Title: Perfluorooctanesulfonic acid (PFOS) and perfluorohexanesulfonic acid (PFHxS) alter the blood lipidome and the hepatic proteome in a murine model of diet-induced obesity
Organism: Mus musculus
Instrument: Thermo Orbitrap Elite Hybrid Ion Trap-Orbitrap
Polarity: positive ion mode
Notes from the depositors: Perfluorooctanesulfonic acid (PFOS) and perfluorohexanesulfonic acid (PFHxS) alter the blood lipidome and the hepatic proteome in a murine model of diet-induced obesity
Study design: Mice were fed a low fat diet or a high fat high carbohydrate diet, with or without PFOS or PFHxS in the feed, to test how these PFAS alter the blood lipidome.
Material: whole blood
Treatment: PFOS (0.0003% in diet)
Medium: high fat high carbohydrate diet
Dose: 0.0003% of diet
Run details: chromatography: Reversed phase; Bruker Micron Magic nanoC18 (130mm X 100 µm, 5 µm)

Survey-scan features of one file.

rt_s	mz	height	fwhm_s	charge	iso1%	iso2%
2985	400.985	9.6e5	96	1	22	14
2985	417.034	6.6e5	119	-	-	-
2985	373.098	5.7e5	124	-	-	-
2985	367.992	2.3e5	75	1	17	-
2985	475.003	1.8e5	91	-	-	-
2985	402.964	1.2e5	96	1	24	18
2985	399.005	4.8e4	91	-	-	-
2985	382.044	3.6e4	79	-	-	-
2985	375.095	2.2e4	111	-	-	-
2989	419.031	3.6e4	123	-	-	-
2993	697.058	1.3e4	71	-	-	-
2997	924.268	3.9e5	59	1	76	62
2997	549.022	7.2e4	87	-	-	-
2997	933.200	2.9e4	32	1	48	-
2997	1021.236	2.0e4	35	1	90	79
2997	442.011	2.0e4	62	-	-	-
2997	878.196	1.6e4	100	-	-	-
2997	950.197	1.6e4	51	1	79	-
2997	640.071	1.4e4	55	-	-	-
3001	577.126	5.5e6	67	1	56	38
3001	929.224	2.0e6	31	1	83	68
3001	489.056	1.4e6	115	1	31	19
3001	595.156	1.3e6	31	1	26	8
3001	963.250	1.1e6	55	1	92	73
3001	815.213	1.0e6	51	-	-	-
3001	1111.287	5.5e5	55	1	104	110
3001	817.211	5.3e5	59	1	51	21
3001	1003.242	4.7e5	51	1	96	73
3001	651.144	3.9e5	52	1	52	30
3001	418.996	3.2e5	71	1	24	17
3001	1186.306	2.8e5	55	1	89	66
3001	563.074	2.5e5	83	1	42	32
3001	1037.268	2.3e5	55	1	102	87
3001	1185.305	2.3e5	55	-	-	-
3001	531.407	1.5e5	35	1	32	7
3001	799.181	1.4e5	55	1	79	53
3001	837.194	1.4e5	51	1	75	53
3001	521.118	1.2e5	51	1	29	21
3001	373.081	1.2e5	107	-	-	-
3001	637.092	1.2e5	71	1	53	34
3001	1259.324	9.0e4	55	1	125	-
3001	447.100	9.0e4	67	-	-	-
3001	947.218	8.7e4	35	1	84	70
3001	1077.260	8.7e4	51	1	93	-
3001	579.106	8.6e4	55	-	-	-
3001	1225.298	7.9e4	47	1	118	-
3001	557.152	6.1e4	27	1	48	32
3001	928.265	6.0e4	59	-	-	-
3001	476.003	5.4e4	87	-	-	-
3001	553.389	4.5e4	32	1	40	-
3001	711.110	4.4e4	63	1	65	-
3001	623.039	3.8e4	79	1	50	37
3001	655.121	3.7e4	55	-	-	-
3001	537.535	3.5e4	58	1	42	-
3001	841.152	3.4e4	59	1	70	68
3001	1096.256	3.0e4	35	1	81	59
3001	727.142	2.9e4	75	1	60	58
3001	669.173	2.9e4	31	1	50	-
3001	369.989	2.8e4	83	-	-	-
3001	362.024	2.8e4	83	-	-	-
3001	1095.255	2.7e4	31	-	-	-
3001	534.970	2.3e4	71	1	56	-
3001	639.072	2.0e4	59	-	-	-
3001	375.077	2.0e4	103	-	-	-
3001	987.209	1.9e4	55	-	-	-
3001	989.188	1.8e4	32	1	93	75
3001	1333.343	1.8e4	43	1	116	-
3001	449.096	1.7e4	71	-	-	-
3001	785.130	1.6e4	23	-	-	-
3001	1008.361	1.6e4	31	1	96	77
3001	751.194	1.6e4	63	-	-	-
3001	689.157	1.5e4	51	-	-	-
3001	713.090	1.4e4	51	-	-	-
3001	1023.214	1.2e4	31	1	98	-
3004	615.139	3.4e6	59	1	54	32
3004	359.028	1.3e6	75	1	17	12
3004	1152.280	1.8e5	51	1	86	54
3004	505.088	1.7e5	35	1	32	23
3004	1151.279	1.6e5	51	-	-	-
3004	477.000	4.2e4	79	1	28	-
3004	1300.318	2.9e4	51	1	106	80
3004	581.103	2.9e4	59	-	-	-
3004	460.951	2.8e4	79	-	-	-
3004	913.191	2.3e4	59	1	90	-
3004	1081.261	2.1e4	47	-	-	-
3004	638.214	2.1e4	47	1	44	-
3004	374.079	2.1e4	111	-	-	-
3004	493.049	2.0e4	107	-	-	-
3004	551.019	2.0e4	83	1	45	-
3004	441.298	1.6e4	63	-	-	-
3004	433.064	1.6e4	67	-	-	-
3004	517.122	1.3e4	59	-	-	-
3004	1134.270	1.3e4	28	-	-	-
3008	467.102	1.6e6	71	1	28	14
3008	508.101	5.4e4	63	-	-	-
3008	413.058	2.6e4	79	-	-	-
3008	709.165	1.8e4	63	-	-	-
3012	401.341	1.7e5	35	1	24	-
3012	860.324	1.3e4	51	-	-	-
3016	423.324	2.4e4	35	-	-	-
3016	374.102	1.6e4	124	-	-	-
3016	509.098	1.3e4	59	-	-	-
3025	355.070	1.9e7	35	-	-	-
3025	503.108	1.6e7	55	1	49	34
3025	445.120	5.3e6	79	1	40	21
3025	415.037	3.5e6	119	-	-	-
3025	418.033	9.5e4	123	-	-	-
3025	374.097	6.7e4	111	-	-	-
3025	383.331	4.3e4	55	1	29	-
3025	397.383	3.0e4	87	-	-	-
3025	550.022	2.9e4	75	-	-	-
3025	493.386	2.1e4	47	-	-	-
3025	908.237	1.7e4	55	1	78	83
3025	443.105	1.5e4	91	-	-	-
3025	369.352	1.4e4	83	-	-	-
3025	354.337	1.3e4	99	-	-	-
3025	795.220	1.2e4	67	-	-	-
3025	368.389	1.2e4	59	-	-	-
3028	610.184	1.7e7	63	1	58	44
3028	781.187	1.0e7	43	1	74	61
3028	741.195	4.7e6	43	1	73	55
3028	593.158	3.6e6	67	1	55	-
3028	776.232	3.3e6	32	1	71	56
3028	519.139	1.5e6	43	1	34	17
3028	725.163	8.8e5	43	1	60	41
3028	816.213	7.4e5	59	-	-	-
3028	832.239	5.2e5	51	1	71	51
3028	760.584	4.1e5	59	1	44	10
3028	855.205	3.6e5	55	1	71	49
3028	507.101	2.5e5	51	-	-	-
3028	505.089	1.6e5	15	-	-	-
3028	734.568	1.4e5	56	1	48	12
3028	850.249	1.2e5	36	1	81	64
3028	797.159	1.1e5	39	1	66	42
3028	624.198	1.1e5	47	1	37	31
3028	653.124	1.1e5	55	1	51	-
3028	631.112	9.7e4	63	1	46	28
3028	639.628	9.5e4	71	1	48	-
3028	462.147	8.6e4	51	1	27	19
3028	786.599	8.2e4	56	1	53	-
3028	1079.261	6.5e4	51	1	65	-
3028	784.583	5.7e4	56	1	63	-
3028	449.113	5.3e4	75	1	21	-
3028	707.168	4.9e4	55	1	64	-
3028	810.599	4.6e4	35	1	46	-
3028	753.612	4.0e4	56	1	45	-
3028	1220.342	3.9e4	43	1	103	-
3028	801.160	3.8e4	47	1	66	110
3028	580.105	3.8e4	63	-	-	-
3028	389.112	3.7e4	47	-	-	-
3028	598.153	3.6e4	63	-	-	-
3028	788.615	3.4e4	56	1	51	-
3028	1299.317	3.1e4	51	-	-	-
3028	767.135	2.9e4	51	1	57	54
3028	684.201	2.8e4	55	1	66	46
3028	433.046	2.6e4	55	-	-	-
3028	806.567	2.6e4	60	1	49	-
3028	448.099	2.5e4	79	-	-	-
3028	541.120	2.3e4	75	-	-	-
3028	565.054	2.2e4	19	-	-	-
3028	713.108	2.2e4	59	-	-	-
3028	471.096	2.2e4	67	-	-	-
3028	790.246	2.1e4	36	1	80	43
3028	915.191	2.0e4	19	-	-	-
3028	767.173	1.9e4	27	1	70	70
3028	593.597	1.9e4	19	-	-	-
3028	1230.297	1.9e4	51	-	-	-
3028	640.090	1.9e4	67	-	-	-
3028	988.210	1.9e4	51	-	-	-
3028	645.203	1.8e4	67	1	54	-
3028	565.567	1.7e4	43	-	-	-
3028	656.121	1.7e4	51	-	-	-
3028	980.276	1.5e4	55	1	88	70
3028	821.207	1.5e4	67	-	-	-
3028	1128.314	1.5e4	51	1	107	98
3028	487.076	1.5e4	63	-	-	-
3028	804.262	1.4e4	48	-	-	-
3028	361.032	1.4e4	67	-	-	-
3028	859.250	1.4e4	51	-	-	-
3028	1303.317	1.4e4	55	-	-	-
3028	786.130	1.4e4	63	-	-	-
3028	675.105	1.3e4	47	-	-	-
3028	762.180	1.3e4	51	-	-	-
3028	669.155	1.3e4	63	-	-	-
3028	758.220	1.3e4	51	-	-	-
3028	764.178	1.3e4	39	-	-	-
3028	1294.362	1.3e4	59	1	103	-
3032	998.286	2.2e5	51	1	84	72
3032	758.568	1.9e5	56	1	36	-
3032	1146.323	8.9e4	51	1	91	96
3032	782.567	7.9e4	59	1	49	-
3032	765.155	7.9e4	51	1	64	35
3032	601.179	6.9e4	59	1	43	29
3032	691.136	4.0e4	51	1	56	37
3032	760.200	3.9e4	47	1	66	50
3032	1072.304	3.6e4	51	1	108	75
3032	788.520	3.0e4	55	-	-	-
3032	652.193	2.7e4	59	1	48	-
3032	756.551	2.4e4	48	-	-	-
3032	790.537	2.2e4	35	-	-	-
3032	983.256	1.8e4	55	1	74	-
3032	808.583	1.6e4	56	-	-	-
3032	982.254	1.6e4	27	-	-	-
3032	633.149	1.6e4	55	-	-	-
3032	618.156	1.5e4	20	-	-	-
3032	1082.258	1.5e4	43	-	-	-
3032	818.255	1.3e4	19	-	-	-
3032	764.522	1.3e4	24	-	-	-
3032	603.140	1.3e4	67	-	-	-
3064	352.340	8.4e5	110	1	18	1
3097	789.523	1.3e4	42	-	-	-
3101	703.572	3.0e4	38	1	40	9
3101	780.550	1.8e4	102	1	49	-
3106	566.321	2.0e4	43	1	29	-
3114	544.339	1.5e5	34	1	21	2
3114	568.339	2.7e4	38	1	29	-
3118	478.329	6.6e4	17	-	-	-
3118	399.080	3.7e4	12	2	59	-
3143	393.086	3.8e4	21	1	12	-
3152	489.111	2.0e4	48	1	19	-
3155	473.146	1.4e5	62	1	13	2
3155	433.153	1.5e4	64	-	-	-
3158	451.164	3.2e5	64	1	19	2
3158	494.324	2.5e4	31	1	22	-
3163	624.198	1.7e4	100	-	-	-
3168	544.340	1.2e5	33	1	23	-
3168	395.102	9.1e4	62	1	10	1
3168	526.329	2.9e4	35	1	25	-
3186	502.329	4.5e4	37	1	21	-
3188	520.340	9.9e4	66	1	21	-
3188	518.322	1.6e4	50	1	22	-
3195	478.329	1.4e5	52	1	19	2
3195	496.340	1.2e5	55	1	20	-
3195	393.086	2.6e4	20	1	12	-
3204	610.370	3.7e4	76	1	28	-
3204	596.357	3.4e4	61	1	26	4
3204	622.370	1.9e4	55	1	32	-
3207	636.387	2.9e4	61	1	34	4
3207	546.355	2.7e4	65	1	31	5
3207	650.402	1.6e4	61	1	31	7
3226	726.164	1.5e4	63	1	62	29
3227	429.089	8.0e5	10	1	42	25
3227	355.070	6.8e5	10	1	32	18
3227	478.329	6.4e4	10	1	20	-
3227	522.355	6.1e4	59	1	21	-
3227	504.345	3.8e4	15	1	23	-
3227	352.340	1.5e4	10	-	-	-
3227	502.329	1.3e4	13	-	-	-
3227	358.066	1.2e4	10	-	-	-
3233	776.232	4.7e5	79	1	74	59
3233	850.250	2.8e4	63	1	82	-
3236	725.164	2.4e4	68	-	-	-
3251	924.269	3.4e4	63	1	80	63
3251	998.288	2.1e4	63	1	94	83
3251	852.248	1.7e4	68	1	58	-
3256	430.089	9.3e4	13	-	-	-
3256	431.086	5.5e4	13	1	18	-
